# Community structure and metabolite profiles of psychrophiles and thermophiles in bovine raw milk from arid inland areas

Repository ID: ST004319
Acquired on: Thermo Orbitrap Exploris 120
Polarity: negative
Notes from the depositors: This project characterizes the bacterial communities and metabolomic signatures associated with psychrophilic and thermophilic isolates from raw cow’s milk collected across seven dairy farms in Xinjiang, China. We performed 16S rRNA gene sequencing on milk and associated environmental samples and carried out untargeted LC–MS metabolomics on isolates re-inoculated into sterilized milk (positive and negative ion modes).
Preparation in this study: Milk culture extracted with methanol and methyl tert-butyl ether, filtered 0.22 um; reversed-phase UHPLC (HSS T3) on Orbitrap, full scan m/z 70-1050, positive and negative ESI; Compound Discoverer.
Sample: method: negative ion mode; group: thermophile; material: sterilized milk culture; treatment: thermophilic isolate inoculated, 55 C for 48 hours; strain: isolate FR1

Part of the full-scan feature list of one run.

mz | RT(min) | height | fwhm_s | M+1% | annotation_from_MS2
709.1652 | 6.25 | 6.6e6 | 4 | 26 |
781.0957 | 6.25 | 4.3e5 | 4 | 38 |
809.0911 | 6.25 | 4.1e5 | 4 | 39 |
699.1361 | 6.26 | 2.9e5 | 4 | 29 |
959.1860 | 6.27 | 3.0e5 | 4 | 33 |
116.9289 | 6.28 | 2.4e6 | 9 | - |
661.1476 | 6.29 | 4.5e6 | 2 | 25 |
666.0621 | 6.29 | 1.0e6 | 2 | 45 |
401.1318 | 6.29 | 8.8e5 | 30 | - |
678.1380 | 6.29 | 3.4e5 | 2 | - |
144.9239 | 6.29 | 7.0e5 | 47 | - |
873.2076 | 6.29 | 3.5e5 | 3 | 40 |
134.8951 | 6.30 | 3.4e6 | 9 | - |
447.1375 | 6.30 | 2.9e6 | 30 | - |
873.1030 | 6.30 | 8.1e5 | 3 | 36 |
449.1345 | 6.30 | 4.6e5 | 29 | - |
773.1775 | 6.30 | 6.7e6 | 4 | 26 |
551.3099 | 6.30 | 4.4e5 | 23 | - |
763.1483 | 6.30 | 2.9e5 | 3 | 33 |
845.1076 | 6.31 | 4.5e5 | 4 | 45 |
448.1386 | 6.33 | 9.7e5 | 27 | - |
725.1602 | 6.33 | 3.2e6 | 3 | 31 |
920.4509 | 6.33 | 8.7e5 | 2 | 63 |
909.1206 | 6.34 | 4.2e5 | 4 | 41 |
937.1163 | 6.35 | 6.9e5 | 4 | 42 |
535.1341 | 6.36 | 4.4e5 | 3 | 29 |
797.2417 | 6.37 | 1.1e6 | 2 | 60 |
789.1728 | 6.37 | 2.4e6 | 3 | 34 |
561.1573 | 6.37 | 7.8e5 | 2 | 43 |
843.2471 | 6.37 | 7.2e5 | 2 | 54 |
327.1131 | 6.37 | 5.5e5 | 26 | - |
973.1330 | 6.37 | 3.0e5 | 11 | 47 |
853.1849 | 6.40 | 1.9e6 | 3 | 42 |
100.9340 | 6.40 | 1.5e6 | 5 | - |
581.0146 | 6.41 | 3.5e5 | 3 | 19 |
599.1472 | 6.42 | 5.8e5 | 3 | 24 |
223.0289 | 6.42 | 4.3e5 | 5 | - |
937.2189 | 6.43 | 3.7e5 | 5 | 32 |
529.6440 | 6.43 | 5.0e5 | 2 | 15 |
917.1978 | 6.44 | 1.4e6 | 3 | - |
221.1553 | 6.45 | 6.0e5 | 3 | 16 |
663.1598 | 6.45 | 5.1e5 | 3 | 31 |
297.2443 | 6.46 | 1.5e6 | 4 | 20 |
645.0286 | 6.46 | 7.2e5 | 3 | 19 |
981.2101 | 6.46 | 7.8e5 | 3 | - |
649.4682 | 6.46 | 4.9e5 | 3 | 43 |
695.4724 | 6.46 | 3.6e5 | 3 | 40 |
837.1899 | 6.47 | 6.1e6 | 8 | 31 |
507.1045 | 6.48 | 6.4e5 | 35 | - |
100.9340 | 6.48 | 1.2e6 | 4 | - |
727.1719 | 6.49 | 4.7e5 | 3 | 27 |
901.2026 | 6.49 | 6.5e6 | 6 | 32 |
789.1728 | 6.49 | 1.3e6 | 4 | - |
709.0413 | 6.49 | 4.4e5 | 3 | 23 |
560.3360 | 6.50 | 5.6e5 | 2 | 27 |
100.1351 | 6.50 | 3.0e5 | 5 | - |
233.1553 | 6.51 | 2.8e6 | 2 | 17 |
425.1980 | 6.51 | 2.5e6 | 3 | 30 |
471.3492 | 6.51 | 3.7e5 | 2 | 37 |
791.1837 | 6.51 | 3.7e5 | 3 | 30 |
965.2150 | 6.52 | 6.3e6 | 6 | 34 |
853.1849 | 6.52 | 1.6e6 | 4 | - |
107.2477 | 6.52 | 2.9e5 | 4 | - |
247.1710 | 6.53 | 8.6e5 | 2 | 21 |
295.2287 | 6.54 | 9.1e5 | 6 | 21 |
271.2286 | 6.54 | 6.8e5 | 5 | 20 | C16H31O3-
543.1367 | 6.54 | 3.4e5 | 3 | 40 |
917.1977 | 6.55 | 1.7e6 | 4 | 42 |
223.0289 | 6.55 | 4.1e5 | 3 | - |
855.1942 | 6.55 | 3.6e5 | 4 | 26 |
100.9340 | 6.56 | 1.0e6 | 4 | - |
135.8952 | 6.56 | 5.5e5 | 32 | - |
233.9889 | 6.56 | 3.3e5 | 2 | - |
919.2053 | 6.56 | 3.2e5 | 3 | - |
981.2100 | 6.57 | 1.6e6 | 3 | 39 |
199.1709 | 6.57 | 9.3e5 | 2 | 14 |
419.0519 | 6.57 | 3.7e5 | 2 | 34 |
663.1596 | 6.57 | 3.3e5 | 3 | 27 |
457.2126 | 6.58 | 8.4e6 | 2 | 29 |
393.1962 | 6.58 | 7.6e6 | 3 | 30 |
447.1838 | 6.58 | 7.1e6 | 2 | 28 |
474.2028 | 6.58 | 4.4e6 | 3 | 29 |
411.2069 | 6.58 | 2.7e6 | 2 | 26 |
471.1740 | 6.58 | 2.3e6 | 2 | 32 |
629.2864 | 6.58 | 1.7e6 | 2 | 47 |
529.1436 | 6.58 | 7.7e5 | 3 | 44 |
525.2005 | 6.58 | 3.6e5 | 3 | 31 |
451.1777 | 6.58 | 3.4e5 | 2 | - |
353.2130 | 6.58 | 3.9e6 | 2 | 25 | C23H29O3-
371.0670 | 6.60 | 8.8e5 | 2 | 38 |
667.3913 | 6.62 | 3.7e5 | 2 | 37 |
608.3366 | 6.63 | 3.9e5 | 2 | 42 |
791.1845 | 6.63 | 3.3e5 | 6 | 27 |
100.9340 | 6.63 | 9.1e5 | 6 | - |
663.4838 | 6.63 | 3.2e5 | 2 | 51 |
855.1968 | 6.64 | 3.3e5 | 5 | 31 |
415.2324 | 6.66 | 3.4e5 | 2 | 30 | C25H35O3S-
134.8951 | 6.67 | 4.9e6 | 29 | - |
136.8921 | 6.67 | 1.6e6 | 36 | - |
423.1825 | 6.67 | 1.2e6 | 2 | 30 |
443.2478 | 6.67 | 4.9e5 | 7 | 35 |
919.2094 | 6.68 | 3.5e5 | 5 | 33 |
299.2601 | 6.68 | 1.3e6 | 4 | 17 |
983.2204 | 6.68 | 3.0e5 | 4 | 29 |
681.4067 | 6.70 | 5.7e5 | 2 | 43 |
165.0413 | 6.71 | 1.3e7 | 3 | 4 |
477.3632 | 6.71 | 3.9e6 | 2 | 30 |
166.0409 | 6.71 | 1.4e6 | 3 | 8 |
149.0100 | 6.71 | 1.1e6 | 3 | - |
433.1039 | 6.71 | 8.3e5 | 3 | 34 |
387.0982 | 6.71 | 8.1e5 | 3 | 34 |
269.2130 | 6.71 | 3.8e5 | 3 | - |
423.0752 | 6.71 | 3.7e5 | 2 | 35 |
465.3056 | 6.72 | 6.6e6 | 2 | 30 |
647.4333 | 6.72 | 3.3e5 | 2 | 35 |
475.3477 | 6.73 | 2.9e5 | 2 | - |
403.3075 | 6.74 | 6.0e5 | 5 | 25 |
426.2015 | 6.75 | 3.7e5 | 9 | - |
371.1559 | 6.75 | 4.3e5 | 42 | - |
205.1603 | 6.75 | 4.0e5 | 2 | - |
369.1600 | 6.76 | 3.7e6 | 49 | - |
680.4435 | 6.76 | 4.6e5 | 2 | 48 |
655.3912 | 6.76 | 3.8e5 | 2 | 50 |
479.3214 | 6.76 | 2.3e6 | 3 | 34 |
800.5466 | 6.76 | 3.5e5 | 17 | - |
606.4435 | 6.77 | 1.1e6 | 2 | 34 |
858.6254 | 6.77 | 6.0e5 | 21 | - |
806.5886 | 6.77 | 4.6e5 | 16 | - |
822.5825 | 6.77 | 3.4e5 | 17 | - |
370.1614 | 6.77 | 9.1e5 | 50 | - |
547.3308 | 6.78 | 8.0e5 | 2 | 28 | C32H43N4O4-
371.2239 | 6.78 | 6.4e5 | 2 | 28 |
619.4227 | 6.78 | 4.7e5 | 10 | - |
766.5411 | 6.78 | 3.1e5 | 15 | - |
325.2182 | 6.78 | 3.1e5 | 2 | - |
250.1456 | 6.78 | 1.9e6 | 2 | 18 |
831.6621 | 6.78 | 7.0e5 | 20 | - |
593.3374 | 6.78 | 6.9e5 | 2 | 41 | C33H45N4O6-
826.5630 | 6.78 | 4.4e5 | 17 | - |
467.3215 | 6.78 | 3.4e5 | 2 | - |
859.6281 | 6.78 | 3.3e5 | 15 | - |
576.4323 | 6.79 | 2.3e6 | 2 | 34 |
805.5820 | 6.79 | 9.2e5 | 20 | - |
551.3429 | 6.79 | 7.8e5 | 2 | 32 |
592.3697 | 6.79 | 5.4e5 | 2 | - |
730.5417 | 6.79 | 3.0e5 | 19 | - |
832.6104 | 6.79 | 3.8e6 | 22 | - | C45H87NO10P-
311.2026 | 6.79 | 1.4e6 | 2 | 23 |
830.5944 | 6.79 | 9.1e5 | 20 | 52 | C44H84NO8P [M+HCOO]-
445.2228 | 6.79 | 6.2e5 | 28 | - |
717.5294 | 6.79 | 3.0e5 | 18 | - |
661.3770 | 6.79 | 6.5e5 | 11 | - |
858.6811 | 6.80 | 8.9e5 | 22 | - |
742.5463 | 6.80 | 6.2e5 | 24 | - |
593.3736 | 6.80 | 3.7e5 | 9 | 42 |
804.5786 | 6.80 | 1.8e6 | 22 | - |
715.5136 | 6.80 | 1.0e6 | 21 | - |
549.3582 | 6.80 | 4.1e5 | 14 | - |
833.6137 | 6.81 | 2.0e6 | 22 | 34 |
451.3270 | 6.81 | 7.4e5 | 5 | 31 |
859.6859 | 6.81 | 5.0e5 | 20 | - |
455.2514 | 6.82 | 3.5e6 | 36 | - |
857.6782 | 6.82 | 1.7e6 | 20 | - | SM 42:2;O2, C47H93N2O6P [M+HCOO]-
716.5247 | 6.82 | 7.5e5 | 26 | - |
694.4567 | 6.82 | 5.5e5 | 2 | - |
662.3805 | 6.82 | 3.3e5 | 10 | - |
714.5106 | 6.82 | 2.4e6 | 26 | - | PE 34:2, C39H74NO8P [M-H]-
423.1825 | 6.82 | 1.7e6 | 3 | 24 |
297.2444 | 6.82 | 1.6e6 | 5 | 22 |
647.4680 | 6.82 | 9.0e5 | 34 | 43 |
695.4679 | 6.82 | 6.9e5 | 27 | 46 | PA 36:4, C39H69O8P [M-H]-
618.4431 | 6.82 | 5.8e5 | 2 | 29 |
409.2458 | 6.82 | 4.5e5 | 29 | 27 |
531.4278 | 6.82 | 4.2e5 | 7 | 40 |
546.4217 | 6.82 | 4.0e5 | 2 | - |
225.1867 | 6.82 | 4.0e5 | 2 | - |
323.1725 | 6.83 | 4.6e5 | 2 | - |
457.2500 | 6.83 | 3.1e5 | 30 | - |
347.1724 | 6.83 | 2.8e6 | 3 | 21 |
349.2244 | 6.83 | 3.7e5 | 2 | - |
491.3226 | 6.84 | 2.2e6 | 4 | 28 |
301.1669 | 6.84 | 3.4e5 | 2 | - |
722.9753 | 6.85 | 4.3e5 | 17 | - |
493.3371 | 6.85 | 2.2e7 | 2 | 33 |
590.4482 | 6.85 | 3.5e6 | 3 | 35 | C32H64NO6S-
337.2184 | 6.85 | 1.7e6 | 2 | 26 |
684.6169 | 6.85 | 5.5e5 | 32 | - |
381.2082 | 6.85 | 4.2e5 | 3 | - |
723.9826 | 6.85 | 3.8e5 | 16 | - |
802.5633 | 6.85 | 3.6e5 | 20 | - |
548.4006 | 6.86 | 1.1e6 | 2 | 37 |
617.3869 | 6.87 | 1.5e6 | 2 | 47 |
674.4853 | 6.87 | 7.5e5 | 29 | - |
481.3355 | 6.87 | 7.5e5 | 3 | 33 |
727.5308 | 6.87 | 6.5e5 | 24 | - |
697.4842 | 6.87 | 4.8e5 | 31 | - |
730.4720 | 6.87 | 3.4e5 | 13 | - |
602.4483 | 6.87 | 1.4e6 | 4 | 35 |
456.2537 | 6.87 | 1.0e6 | 34 | - |
672.4715 | 6.87 | 8.5e5 | 29 | - |
355.3225 | 6.87 | 7.5e5 | 35 | 31 |
707.4893 | 6.87 | 5.5e5 | 21 | - |
722.4731 | 6.87 | 5.2e5 | 14 | - |
693.4766 | 6.87 | 4.1e5 | 16 | - |
899.5360 | 6.87 | 3.8e5 | 40 | - |
609.4066 | 6.87 | 3.4e5 | 2 | - |
755.5563 | 6.87 | 3.3e5 | 28 | - |
114.9345 | 6.88 | 1.3e6 | 8 | - |
549.8597 | 6.88 | 3.1e5 | 9 | - |
299.2025 | 6.89 | 1.3e6 | 2 | 22 |
457.3699 | 6.89 | 8.3e5 | 7 | - |
395.1901 | 6.89 | 3.6e5 | 3 | - |
631.4783 | 6.90 | 6.0e5 | 3 | - |
577.3193 | 6.90 | 3.2e5 | 34 | 51 |
620.4586 | 6.90 | 7.5e5 | 5 | - |
701.5148 | 6.90 | 5.6e5 | 29 | - |
223.0290 | 6.90 | 4.7e5 | 3 | - |
114.9345 | 6.90 | 1.6e6 | 3 | - |
458.3736 | 6.90 | 3.6e5 | 7 | - |
861.5519 | 6.90 | 3.2e5 | 25 | - |
405.3052 | 6.91 | 1.1e6 | 3 | 29 |
465.3421 | 6.91 | 1.8e6 | 5 | 36 |
632.4573 | 6.91 | 6.3e5 | 3 | 44 |
669.4530 | 6.91 | 5.5e5 | 25 | - |
591.4693 | 6.91 | 4.5e5 | 3 | 49 |
588.4323 | 6.92 | 9.9e6 | 2 | 35 | C32H62NO6S-
576.4320 | 6.92 | 3.4e5 | 3 | - |
621.4636 | 6.92 | 3.0e5 | 5 | - |
118.9273 | 6.92 | 9.6e5 | 10 | - |
723.4783 | 6.92 | 6.1e5 | 15 | - |
505.3946 | 6.93 | 6.8e7 | 2 | 33 |
508.3935 | 6.93 | 1.0e6 | 2 | 22 |
605.3208 | 6.93 | 6.7e5 | 2 | 56 |
681.4543 | 6.93 | 3.7e5 | 2 | - |
503.3788 | 6.93 | 3.2e6 | 2 | 34 |
507.3538 | 6.94 | 1.0e6 | 2 | 40 |
628.4637 | 6.94 | 7.7e5 | 2 | 45 |
661.4747 | 6.94 | 3.1e5 | 8 | 52 |
396.3937 | 6.94 | 3.1e5 | 32 | - |
699.5018 | 6.94 | 6.3e5 | 29 | - |
660.2982 | 6.95 | 3.2e5 | 2 | - |
495.3527 | 6.96 | 3.4e6 | 2 | 31 |
475.3443 | 6.96 | 3.7e5 | 3 | - |
604.4637 | 6.96 | 1.8e7 | 3 | 39 |
600.4325 | 6.96 | 1.2e6 | 2 | 42 |
704.3891 | 6.96 | 4.3e5 | 3 | 66 |
519.3736 | 6.97 | 9.1e5 | 3 | 34 |
708.4741 | 6.97 | 1.0e6 | 2 | 34 |
730.9725 | 6.97 | 3.8e5 | 3 | - |
833.5243 | 6.97 | 3.2e5 | 18 | - |
337.1883 | 6.98 | 2.7e6 | 2 | 18 |
291.1825 | 6.98 | 1.1e6 | 2 | - |
572.4373 | 6.98 | 7.6e5 | 3 | 35 |
560.4373 | 6.98 | 5.5e5 | 2 | 26 |
377.2418 | 6.98 | 3.1e5 | 11 | - |
767.5094 | 6.98 | 3.1e5 | 22 | - |
587.5097 | 6.98 | 3.0e5 | 20 | 46 |
665.4697 | 6.98 | 2.9e5 | 1 | - |
860.6417 | 6.98 | 3.1e5 | 17 | 58 |
625.4164 | 6.99 | 3.3e6 | 2 | 42 |
635.4779 | 6.99 | 5.1e5 | 5 | - |
379.1922 | 6.99 | 3.5e5 | 5 | - |
293.1592 | 6.99 | 3.0e5 | 2 | - |
114.9345 | 7.00 | 2.0e6 | 4 | - |
395.3904 | 7.00 | 9.8e5 | 36 | - |
590.4480 | 7.00 | 2.1e7 | 2 | 36 | C32H64NO6S-
617.4673 | 7.00 | 6.3e5 | 3 | - |
690.3737 | 7.00 | 6.3e5 | 2 | 29 |
593.4485 | 7.00 | 4.6e5 | 2 | - |
397.2030 | 7.01 | 1.4e6 | 5 | 25 |
642.4797 | 7.01 | 7.3e5 | 4 | 37 |
323.1546 | 7.02 | 1.3e6 | 3 | 23 |
580.3410 | 7.02 | 4.6e5 | 2 | - |
479.3578 | 7.02 | 2.0e6 | 3 | 34 |
646.4751 | 7.02 | 3.6e5 | 3 | - |
116.9234 | 7.02 | 2.9e5 | 11 | - |
634.4746 | 7.03 | 1.1e6 | 6 | - |
722.4920 | 7.04 | 1.3e6 | 2 | - |
467.2154 | 7.04 | 6.4e5 | 2 | 40 |
569.3884 | 7.04 | 6.0e5 | 2 | 33 |
452.2768 | 7.04 | 5.7e5 | 5 | - |
497.2805 | 7.04 | 5.2e5 | 5 | 40 |
582.4762 | 7.04 | 4.1e5 | 11 | - |
368.3180 | 7.04 | 3.9e5 | 4 | - |
724.4872 | 7.04 | 3.8e5 | 9 | - |
116.9233 | 7.05 | 3.6e5 | 6 | - |
614.4480 | 7.05 | 9.2e5 | 3 | 44 |
602.4483 | 7.06 | 6.5e6 | 3 | 37 |
529.2823 | 7.06 | 4.2e6 | 2 | 32 |
451.2750 | 7.06 | 1.7e6 | 5 | - |
605.4086 | 7.06 | 7.4e5 | 4 | - |
572.4376 | 7.06 | 6.5e5 | 3 | 41 |
723.4781 | 7.06 | 3.8e5 | 12 | - |
447.0657 | 7.06 | 3.6e5 | 3 | 38 |
519.2547 | 7.06 | 3.2e5 | 3 | - |
455.2674 | 7.06 | 3.1e5 | 3 | - |
574.4530 | 7.08 | 8.4e6 | 3 | 35 |
576.4306 | 7.08 | 7.1e5 | 2 | 32 |
618.4792 | 7.08 | 3.6e7 | 3 | 39 |
604.4638 | 7.08 | 6.2e6 | 3 | 37 |
369.2440 | 7.08 | 4.0e6 | 3 | 29 | C24H33O3-
381.2081 | 7.08 | 2.3e6 | 8 | 31 | C24H29O4-
718.4042 | 7.08 | 1.2e6 | 2 | 47 |
720.4924 | 7.08 | 4.6e5 | 33 | - |
380.2739 | 7.08 | 3.7e5 | 35 | - |
722.4729 | 7.09 | 3.8e5 | 4 | - |
117.9290 | 7.09 | 5.5e6 | 14 | - |
114.9345 | 7.09 | 2.6e6 | 5 | - |
588.4321 | 7.09 | 5.6e5 | 2 | 29 |
393.1964 | 7.10 | 1.8e6 | 2 | 23 |
439.2017 | 7.10 | 8.7e5 | 2 | 30 |
474.2030 | 7.10 | 5.3e5 | 3 | 34 |
447.1837 | 7.10 | 4.9e5 | 2 | - |
411.2063 | 7.10 | 4.1e5 | 2 | - |
706.9282 | 7.10 | 2.9e5 | 8 | - |
630.4794 | 7.10 | 1.8e6 | 3 | 33 |
457.2127 | 7.10 | 3.5e5 | 2 | - |
591.4318 | 7.11 | 1.4e6 | 2 | 35 |
529.1440 | 7.11 | 5.3e5 | 2 | 39 |
586.4532 | 7.11 | 2.8e6 | 3 | 35 |
583.4064 | 7.11 | 4.7e5 | 2 | 38 |
714.9600 | 7.11 | 4.3e5 | 7 | - |
716.9569 | 7.11 | 3.8e5 | 6 | 34 |
762.5955 | 7.12 | 5.3e5 | 3 | 54 |
448.0422 | 7.12 | 4.2e5 | 2 | - |
116.9332 | 7.13 | 3.5e5 | 6 | - |
434.0480 | 7.13 | 8.2e5 | 4 | 31 |
648.4927 | 7.13 | 5.6e5 | 2 | 38 |
517.1796 | 7.13 | 4.9e5 | 3 | 31 |
806.6253 | 7.13 | 1.6e6 | 2 | 47 |
118.9331 | 7.13 | 5.2e5 | 13 | - |
527.1822 | 7.14 | 8.4e5 | 26 | 43 |
433.3367 | 7.14 | 7.5e6 | 2 | 26 |
981.5126 | 7.14 | 3.5e5 | 10 | - |
423.3279 | 7.15 | 1.5e7 | 4 | 31 | C29H43O2-
493.3749 | 7.15 | 1.6e6 | 3 | 28 |
644.4952 | 7.15 | 8.5e5 | 5 | - |
909.5823 | 7.15 | 8.5e5 | 12 | 61 |
299.2601 | 7.15 | 6.3e5 | 6 | 29 |
613.3920 | 7.15 | 5.0e5 | 23 | - |
377.2419 | 7.15 | 2.9e5 | 2 | - |
616.4638 | 7.15 | 6.4e6 | 3 | 41 |
660.4909 | 7.17 | 8.9e5 | 3 | 28 |
531.4105 | 7.17 | 6.1e5 | 2 | - |
645.4994 | 7.17 | 3.5e5 | 4 | - |
114.9345 | 7.17 | 2.9e6 | 5 | - |
591.4319 | 7.17 | 5.3e5 | 2 | 37 |
391.2352 | 7.17 | 4.1e5 | 3 | - |
533.4262 | 7.18 | 6.5e6 | 2 | 34 |
277.2181 | 7.18 | 9.5e5 | 3 | 19 | C18H29O2-
609.4942 | 7.18 | 3.3e5 | 3 | - |
116.9334 | 7.20 | 3.9e5 | 5 | - |
598.4533 | 7.20 | 4.5e5 | 3 | - |
325.2183 | 7.21 | 2.6e6 | 2 | 28 | C22H29O2-
625.4167 | 7.21 | 4.2e5 | 2 | - |
630.4796 | 7.21 | 9.2e5 | 4 | 48 |
398.3285 | 7.22 | 3.0e5 | 3 | - |
600.4690 | 7.22 | 2.4e6 | 3 | 42 |
639.2029 | 7.22 | 4.3e5 | 38 | - |
387.2915 | 7.23 | 8.8e5 | 7 | - |
822.5420 | 7.24 | 4.6e5 | 2 | 57 |
674.5087 | 7.25 | 2.4e6 | 2 | 48 |
224.0277 | 7.25 | 8.7e5 | 2 | - |
166.0408 | 7.25 | 3.6e5 | 3 | - |
239.0604 | 7.25 | 1.9e7 | 3 | - |
223.0289 | 7.25 | 6.6e6 | 3 | - |
165.0413 | 7.25 | 3.2e6 | 3 | - |
240.0594 | 7.25 | 2.7e6 | 3 | 9 |
507.1233 | 7.25 | 2.4e6 | 3 | 39 |
241.0572 | 7.25 | 2.0e6 | 2 | - |
497.0946 | 7.25 | 1.1e6 | 2 | 39 |
225.0258 | 7.25 | 7.1e5 | 2 | - |
588.4689 | 7.26 | 2.5e6 | 4 | 36 |
149.0100 | 7.26 | 4.0e5 | 2 | - |
632.4954 | 7.27 | 2.2e6 | 5 | 41 |
351.2037 | 7.27 | 2.7e6 | 3 | 23 |
305.1983 | 7.27 | 9.8e5 | 3 | 16 |
575.4372 | 7.27 | 6.8e5 | 3 | - |
363.2038 | 7.27 | 1.8e7 | 2 | 23 |
317.1983 | 7.27 | 3.9e6 | 2 | 18 |
353.1750 | 7.28 | 1.4e6 | 3 | 20 |
355.2288 | 7.28 | 7.4e5 | 2 | 22 | C23H31O3-
447.3522 | 7.28 | 3.9e5 | 3 | - |
618.4795 | 7.28 | 2.0e6 | 4 | 40 |
507.3894 | 7.28 | 6.7e5 | 3 | - |
448.0422 | 7.28 | 4.9e5 | 3 | - |
450.0390 | 7.28 | 3.5e5 | 2 | - |
401.2344 | 7.28 | 3.4e5 | 3 | - |
313.0795 | 7.29 | 1.5e6 | 5 | 21 |
655.1617 | 7.29 | 1.2e6 | 6 | 52 |
662.5075 | 7.29 | 4.0e5 | 3 | - |
116.9235 | 7.29 | 4.8e5 | 14 | - |
564.3464 | 7.30 | 2.0e6 | 3 | 34 |
297.2444 | 7.30 | 3.6e5 | 4 | - |
654.4800 | 7.30 | 3.0e5 | 3 | 46 |
227.2023 | 7.31 | 3.3e6 | 2 | 13 |
658.5112 | 7.31 | 3.7e5 | 6 | 50 |
559.4783 | 7.32 | 2.9e6 | 2 | 39 |
397.2031 | 7.32 | 7.5e5 | 7 | 29 | C24H29O5-
118.9331 | 7.32 | 6.9e5 | 17 | - |
